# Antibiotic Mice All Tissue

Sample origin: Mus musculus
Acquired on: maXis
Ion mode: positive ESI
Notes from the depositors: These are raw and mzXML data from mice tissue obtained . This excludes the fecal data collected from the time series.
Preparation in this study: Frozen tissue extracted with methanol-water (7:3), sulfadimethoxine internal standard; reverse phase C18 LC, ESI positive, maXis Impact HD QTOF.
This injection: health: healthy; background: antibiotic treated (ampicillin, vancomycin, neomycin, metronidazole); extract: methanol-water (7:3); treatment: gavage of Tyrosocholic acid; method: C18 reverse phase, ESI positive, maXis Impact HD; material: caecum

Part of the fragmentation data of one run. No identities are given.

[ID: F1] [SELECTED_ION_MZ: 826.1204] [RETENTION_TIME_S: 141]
159.0907; 28,
188.0698; 633,
189.0741; 42,
205.0957; 181,
206.0993; 32,
622.0280; 999,
623.0327; 115,
624.0261; 24

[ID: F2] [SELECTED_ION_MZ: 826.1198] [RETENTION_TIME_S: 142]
146.0571; 20,
188.0701; 551,
189.0742; 71,
205.0958; 226,
622.0278; 999,
623.0320; 129,
624.0240; 25

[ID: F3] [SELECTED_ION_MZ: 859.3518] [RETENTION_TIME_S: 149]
145.0524; 121,
163.0604; 558,
168.0674; 141,
173.0928; 211,
186.0745; 88,
204.0866; 999,
205.0850; 156,
274.0925; 174,
274.1457; 82,
292.1003; 90,
325.1141; 198,
366.1402; 570,
454.7184; 100,
535.2488; 115,
690.2287; 85,
704.3475; 356,
705.3409; 235,
706.3394; 89

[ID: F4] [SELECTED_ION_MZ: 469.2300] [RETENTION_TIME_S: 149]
110.0712; 206,
126.0550; 175,
129.1012; 251,
147.1107; 119,
148.0588; 98,
171.0734; 190,
189.0867; 999,
215.1045; 96,
216.1295; 110,
217.0810; 394,
234.1430; 252,
239.1176; 100,
272.0746; 117,
290.0982; 223,
291.1038; 121,
333.2150; 179,
371.1578; 102,
389.1595; 221

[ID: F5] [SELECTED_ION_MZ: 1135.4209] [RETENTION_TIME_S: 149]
186.0802; 101,
204.0829; 440,
274.0919; 852,
275.0992; 111,
292.1021; 999,
293.1033; 157,
294.1043; 55,
366.1403; 725,
367.1387; 169,
368.1350; 56,
454.1667; 81,
528.1942; 92,
657.2306; 467,
658.2420; 155,
659.2330; 68,
673.2167; 75,
1077.4042; 75,
1081.3955; 75

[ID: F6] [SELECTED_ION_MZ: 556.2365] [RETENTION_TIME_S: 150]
84.0429; 111,
102.0547; 105,
110.0711; 999,
111.0769; 140,
129.1012; 114,
138.0693; 103,
145.0508; 101,
167.0936; 251,
195.0860; 428,
207.1082; 112,
227.1417; 115,
229.1598; 106,
242.1043; 103,
288.0742; 143,
310.1125; 117,
359.1346; 111,
425.1382; 108,
556.2444; 199

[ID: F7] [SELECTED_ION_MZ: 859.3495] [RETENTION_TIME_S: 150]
145.0490; 140,
163.0600; 587,
164.0654; 68,
168.0659; 120,
173.0921; 211,
186.0767; 57,
204.0860; 999,
205.0881; 112,
274.1423; 82,
292.1053; 64,
325.1143; 109,
329.1814; 63,
366.1372; 324,
528.1961; 156,
532.2614; 115,
690.2394; 79,
704.3492; 404,
705.3514; 117

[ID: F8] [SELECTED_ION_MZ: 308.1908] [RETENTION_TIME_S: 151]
84.0838; 126,
87.0597; 111,
110.0725; 111,
120.0821; 160,
129.1016; 190,
136.0759; 97,
137.1084; 305,
141.1043; 86,
147.1125; 134,
175.0699; 90,
175.1178; 107,
187.1093; 105,
191.1171; 110,
221.1636; 240,
262.1948; 99,
264.2037; 323,
266.1912; 183,
308.1944; 999

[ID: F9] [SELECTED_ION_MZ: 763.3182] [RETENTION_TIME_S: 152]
126.0554; 105,
145.0481; 103,
163.0578; 497,
168.0633; 111,
173.0908; 391,
186.0741; 107,
204.0862; 999,
205.0855; 106,
274.1419; 97,
366.1347; 207,
431.2204; 97,
501.2629; 83,
502.2778; 105,
532.2642; 130,
704.3472; 305,
705.3495; 187,
760.4234; 287,
761.4193; 158

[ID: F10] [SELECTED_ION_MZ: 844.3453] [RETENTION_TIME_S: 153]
163.0583; 750,
168.0652; 137,
173.0901; 239,
201.1221; 75,
204.0848; 999,
205.0864; 250,
229.1487; 89,
295.1031; 176,
325.1121; 104,
366.1422; 146,
367.1261; 118,
528.1903; 138,
532.2634; 80,
535.2318; 113,
690.2400; 114,
704.2900; 92,
704.3476; 535,
705.3546; 107

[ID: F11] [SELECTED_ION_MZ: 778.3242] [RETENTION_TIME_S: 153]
126.0551; 59,
138.0543; 65,
145.0478; 66,
163.0591; 270,
168.0645; 142,
173.0909; 262,
186.0783; 120,
204.0860; 999,
205.0873; 55,
274.1343; 66,
366.1368; 156,
367.1440; 45,
431.2192; 46,
501.2746; 78,
528.1904; 76,
532.2602; 69,
704.3478; 277,
705.3484; 91

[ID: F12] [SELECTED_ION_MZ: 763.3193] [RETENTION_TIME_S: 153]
138.0524; 130,
163.0596; 261,
168.0634; 183,
173.0923; 270,
186.0744; 180,
187.1090; 54,
204.0853; 999,
274.1385; 66,
295.1004; 72,
325.1080; 57,
366.1342; 185,
501.2655; 50,
532.2607; 103,
704.3419; 409,
705.3434; 169,
760.3380; 75,
760.4125; 344,
761.4190; 169

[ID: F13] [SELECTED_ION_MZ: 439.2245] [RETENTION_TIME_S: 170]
110.0710; 553,
143.1172; 458,
171.1119; 225,
199.1061; 163,
215.1378; 999,
216.1400; 167,
221.1020; 171,
227.1020; 316,
230.0397; 102,
235.1185; 110,
239.1107; 120,
267.1076; 347,
352.1962; 201,
354.1722; 167,
356.1463; 308,
378.1374; 117,
396.1487; 197,
424.1413; 133

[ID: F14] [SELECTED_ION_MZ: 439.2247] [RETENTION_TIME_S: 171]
110.0719; 553,
136.0747; 152,
143.1174; 663,
156.0761; 109,
162.1024; 112,
171.1133; 135,
199.1063; 180,
215.1381; 999,
221.1035; 183,
227.1022; 270,
249.0966; 132,
267.1091; 258,
352.1959; 121,
354.1715; 144,
356.1436; 262,
378.1413; 131,
396.1508; 213,
424.1452; 200

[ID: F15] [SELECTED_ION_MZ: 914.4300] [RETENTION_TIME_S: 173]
229.1526; 179,
243.1073; 83,
444.1845; 82,
471.1940; 175,
565.2026; 163,
582.2275; 229,
583.2324; 83,
599.2530; 301,
641.2693; 69,
651.2446; 119,
652.2324; 241,
668.2761; 124,
669.2611; 423,
670.2645; 145,
686.2855; 589,
687.2913; 189,
897.4060; 110,
914.4348; 999

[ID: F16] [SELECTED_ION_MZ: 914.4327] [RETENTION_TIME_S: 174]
177.0528; 116,
186.0843; 115,
204.0844; 240,
229.1457; 142,
243.1017; 126,
471.1925; 199,
548.1864; 107,
565.2073; 159,
582.2250; 173,
583.2413; 109,
651.2537; 111,
652.2276; 307,
669.2549; 358,
670.2622; 143,
686.2906; 402,
687.2899; 121,
897.4054; 132,
914.4389; 999

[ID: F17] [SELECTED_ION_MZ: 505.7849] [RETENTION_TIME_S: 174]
127.0846; 345,
129.1042; 312,
136.0739; 357,
141.1016; 372,
147.1092; 324,
155.0827; 341,
169.0972; 999,
201.1226; 347,
226.1173; 666,
254.1451; 420,
258.1466; 328,
275.1665; 463,
283.1405; 720,
325.1855; 317,
340.1626; 644,
388.2585; 275,
422.2063; 305,
427.7440; 418

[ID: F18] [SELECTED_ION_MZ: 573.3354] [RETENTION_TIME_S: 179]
175.1215; 181,
183.0765; 77,
185.0898; 249,
187.1070; 103,
189.0843; 116,
199.1006; 76,
213.0903; 89,
215.1415; 188,
216.1421; 112,
228.1348; 98,
229.1577; 131,
241.0855; 76,
259.1375; 228,
260.1963; 99,
270.1794; 149,
298.1729; 93,
372.2336; 84,
573.3352; 999

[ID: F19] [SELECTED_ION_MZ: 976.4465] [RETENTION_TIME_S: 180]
174.1395; 50,
186.0670; 61,
189.1257; 88,
204.0861; 157,
223.1104; 52,
229.0747; 54,
255.1561; 50,
299.1664; 71,
343.2088; 127,
458.2352; 60,
459.1894; 56,
516.2188; 53,
599.2723; 78,
780.3276; 54,
828.6326; 74,
845.3682; 64,
961.4755; 56,
976.4449; 999

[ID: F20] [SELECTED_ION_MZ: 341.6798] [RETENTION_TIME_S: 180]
84.0819; 68,
86.0985; 145,
110.0723; 999,
120.0796; 123,
129.1003; 65,
130.0851; 75,
136.0755; 72,
147.1144; 63,
156.0782; 145,
173.1303; 67,
175.1174; 98,
207.0838; 116,
221.1008; 115,
235.0829; 72,
249.0970; 76,
253.0903; 60,
306.1165; 123,
324.1298; 109

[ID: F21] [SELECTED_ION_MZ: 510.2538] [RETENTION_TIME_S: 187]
129.0985; 209,
143.1189; 275,
147.1143; 202,
157.0590; 332,
173.1263; 137,
175.0690; 331,
203.0638; 781,
213.1171; 139,
215.1355; 148,
228.1310; 174,
229.1150; 157,
242.0797; 149,
258.1438; 155,
260.0866; 999,
327.1602; 268,
345.1749; 449,
373.1690; 374,
447.2123; 183

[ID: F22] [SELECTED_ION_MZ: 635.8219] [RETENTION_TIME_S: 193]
147.1160; 116,
186.0926; 143,
201.1231; 91,
215.1413; 999,
216.1400; 141,
243.1035; 75,
260.1953; 167,
277.1134; 89,
302.1748; 116,
342.1656; 68,
357.1490; 79,
375.2194; 114,
393.1742; 81,
403.1508; 104,
407.2374; 119,
421.1708; 255,
585.3588; 111,
635.8182; 82

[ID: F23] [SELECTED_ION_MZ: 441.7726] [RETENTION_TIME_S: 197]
120.0803; 214,
129.1039; 290,
136.0766; 294,
147.1123; 263,
157.0947; 198,
183.1131; 286,
183.1472; 350,
197.1267; 212,
200.1373; 603,
214.1163; 228,
215.1322; 291,
228.1344; 999,
229.1428; 259,
242.1490; 210,
282.1806; 253,
339.2010; 490,
357.1804; 360,
374.2477; 201

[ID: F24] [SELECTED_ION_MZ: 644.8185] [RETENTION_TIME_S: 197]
186.0894; 196,
186.1259; 104,
197.0897; 132,
214.1150; 999,
215.1287; 156,
232.1387; 403,
285.1539; 416,
383.1487; 251,
400.1816; 181,
416.2541; 174,
430.1517; 146,
501.2273; 107,
512.1982; 99,
529.2195; 326,
530.2358; 88,
602.3269; 157,
603.3212; 91,
628.2862; 164

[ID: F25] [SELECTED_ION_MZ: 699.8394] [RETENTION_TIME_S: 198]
116.0687; 73,
129.1022; 199,
173.0939; 73,
207.0681; 61,
217.1154; 78,
226.1140; 50,
229.1531; 999,
230.1537; 105,
232.1051; 51,
241.0212; 50,
310.1622; 69,
332.1702; 67,
343.1932; 67,
357.2473; 99,
417.2212; 52,
697.3394; 60,
698.3259; 90,
699.8438; 244

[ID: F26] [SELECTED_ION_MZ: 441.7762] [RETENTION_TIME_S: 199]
86.0975; 523,
120.0794; 472,
129.1035; 652,
157.0953; 332,
177.0539; 457,
183.1465; 636,
200.1398; 744,
201.1266; 329,
211.1407; 626,
213.1281; 382,
215.1393; 443,
228.1364; 999,
229.1246; 345,
339.1973; 833,
356.2334; 293,
357.1817; 591,
374.2433; 477,
410.2497; 290

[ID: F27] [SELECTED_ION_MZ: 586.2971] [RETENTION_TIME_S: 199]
86.0998; 173,
110.0697; 146,
129.0976; 171,
147.1095; 128,
155.0908; 203,
157.1319; 983,
185.1282; 999,
185.1622; 306,
187.1072; 160,
200.1372; 116,
227.1257; 206,
229.1542; 150,
245.1358; 386,
266.1195; 134,
272.1182; 124,
284.1946; 160,
310.1682; 198,
357.1867; 114

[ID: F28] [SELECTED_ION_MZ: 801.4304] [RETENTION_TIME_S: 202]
203.1040; 549,
243.1271; 176,
268.1595; 231,
274.1428; 213,
286.1741; 294,
344.1800; 275,
357.2156; 327,
397.2105; 741,
415.2168; 737,
416.2086; 170,
468.2455; 271,
486.2596; 556,
500.3089; 213,
528.3113; 426,
571.3657; 186,
581.3296; 182,
599.3513; 999,
600.3707; 341

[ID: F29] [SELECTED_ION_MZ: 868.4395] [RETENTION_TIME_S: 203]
169.0923; 100,
187.0775; 76,
215.1439; 301,
268.1618; 354,
387.1611; 170,
454.2195; 87,
468.2352; 100,
482.2964; 173,
483.2724; 107,
501.1864; 86,
555.2471; 106,
626.3486; 74,
654.2268; 90,
654.3080; 999,
655.3210; 275,
656.3082; 111,
866.4749; 80,
868.4459; 181

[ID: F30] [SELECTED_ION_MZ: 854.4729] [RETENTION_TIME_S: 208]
187.1072; 196,
200.1017; 225,
356.1962; 277,
425.2014; 185,
427.2163; 181,
442.2063; 344,
510.2731; 194,
527.2962; 234,
538.2560; 391,
539.2711; 212,
540.3165; 211,
555.2854; 771,
556.2870; 285,
623.3622; 191,
651.3494; 650,
652.3489; 279,
668.3737; 999,
669.3738; 322
